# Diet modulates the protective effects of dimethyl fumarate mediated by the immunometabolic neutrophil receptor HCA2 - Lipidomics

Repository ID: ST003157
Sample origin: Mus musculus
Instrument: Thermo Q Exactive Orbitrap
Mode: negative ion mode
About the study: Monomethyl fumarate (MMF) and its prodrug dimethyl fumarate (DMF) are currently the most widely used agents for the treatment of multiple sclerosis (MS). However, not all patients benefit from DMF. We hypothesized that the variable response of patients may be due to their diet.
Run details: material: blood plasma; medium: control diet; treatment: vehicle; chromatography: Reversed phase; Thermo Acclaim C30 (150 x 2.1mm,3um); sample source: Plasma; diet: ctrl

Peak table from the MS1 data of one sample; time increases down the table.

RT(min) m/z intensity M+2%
16.02 862.6672 1.7e5 -
16.02 1175.5861 1.7e5 55
16.02 1986.2876 1.6e5 58
16.02 1243.5735 1.6e5 45
16.02 928.6840 1.6e5 -
16.02 896.6768 1.5e5 -
16.02 2054.2714 1.4e5 59
16.02 930.6546 1.1e5 -
16.02 2122.2601 1.1e5 88
16.02 1202.6033 1.1e5 -
16.02 1379.5473 1.1e5 48
16.02 822.6863 1.0e5 -
16.02 1270.5897 9.8e4 -
16.02 650.6115 9.7e4 -
16.02 1447.5349 9.0e4 54
16.02 1025.6780 8.5e4 -
16.02 796.6248 8.3e4 -
16.02 1263.5578 8.2e4 -
16.02 1539.5695 7.3e4 -
16.02 696.6166 7.2e4 -
16.02 1043.6238 6.8e4 -
16.02 1607.5557 6.6e4 -
16.02 1247.5804 6.3e4 -
16.02 975.6367 6.2e4 -
16.02 2258.2308 6.2e4 72
16.02 845.5690 5.4e4 -
16.02 946.7345 5.4e4 -
16.02 1221.8229 5.1e4 -
16.02 845.7866 4.9e4 -
16.02 2068.2841 4.8e4 -
16.02 853.6430 4.5e4 -
16.02 1433.6044 4.4e4 -
16.02 1399.5305 4.3e4 -
16.02 1501.5903 4.2e4 -
16.02 1451.5443 4.2e4 -
16.02 1485.5948 4.1e4 -
16.02 2000.2966 3.9e4 -
16.02 885.6771 3.9e4 -
16.02 1393.5646 3.8e4 -
16.06 831.6100 2.7e5 -
